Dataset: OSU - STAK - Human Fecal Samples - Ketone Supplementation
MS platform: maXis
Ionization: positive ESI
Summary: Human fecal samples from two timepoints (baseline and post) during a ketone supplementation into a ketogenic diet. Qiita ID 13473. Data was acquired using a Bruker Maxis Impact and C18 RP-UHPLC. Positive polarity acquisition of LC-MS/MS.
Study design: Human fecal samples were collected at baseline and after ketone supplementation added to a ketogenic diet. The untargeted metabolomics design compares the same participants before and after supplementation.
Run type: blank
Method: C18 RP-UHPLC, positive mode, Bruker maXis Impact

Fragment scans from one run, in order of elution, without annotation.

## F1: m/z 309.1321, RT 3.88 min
strong (>30%): 108.0443 156.0114 156.0767
medium (5-30%): 92.0487 127.0503 154.0609 155.0696 173.0579 218.0223 230.0801 245.1041
weak (<5%): 141.0529 157.0483 157.0805

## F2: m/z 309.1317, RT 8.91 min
strong (>30%): 72.0811 113.0646 121.0623 121.0989 123.0821 179.0694 181.0826 237.1124 249.1123 307.1560 307.1893

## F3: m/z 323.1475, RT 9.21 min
strong (>30%): 191.0711 284.2989 323.1470
medium (5-30%): 86.0960 109.1040 123.0793 137.0964 149.1303 193.0832 209.0760 237.1058 249.1099 251.1236 263.1191

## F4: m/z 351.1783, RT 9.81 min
strong (>30%): 81.0701 86.0955 95.0844 107.0862 121.1007 123.0390 181.0837 193.0904 237.1100 284.2932 293.1356 349.1604 349.1957 351.1764

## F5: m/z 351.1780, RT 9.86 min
strong (>30%): 86.0965 123.0802 163.0702 193.0820 223.0952 284.3012 349.1593 349.1975 351.1765
medium (5-30%): 109.0987 139.0729 181.0826 293.1412 349.2374

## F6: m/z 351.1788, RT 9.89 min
strong (>30%): 95.0862 97.0644 109.1018 123.0447 123.0805 139.0795 181.0850 209.0790 284.3008 291.1549 293.1414 349.1577 349.2025 351.1798

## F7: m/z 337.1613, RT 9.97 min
strong (>30%): 93.0699 109.1015 119.0834 121.1011 161.0962 163.0727 209.0771 223.0916 277.1385 284.2953 335.1490 335.1851 335.2213 337.1636

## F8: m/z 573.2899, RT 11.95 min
strong (>30%): 123.0422 137.0568 181.0855 195.0995 197.0789 255.1209 573.2889
medium (5-30%): 121.0626 165.0523 179.0670 237.1105 251.1244 253.1058 329.1573

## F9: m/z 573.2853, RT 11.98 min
strong (>30%): 123.0414 137.0584 181.0845 195.0987 197.0800 209.0783 237.1082 253.1068 255.1206 313.1620 329.1561
medium (5-30%): 179.0683 211.0979 253.1423
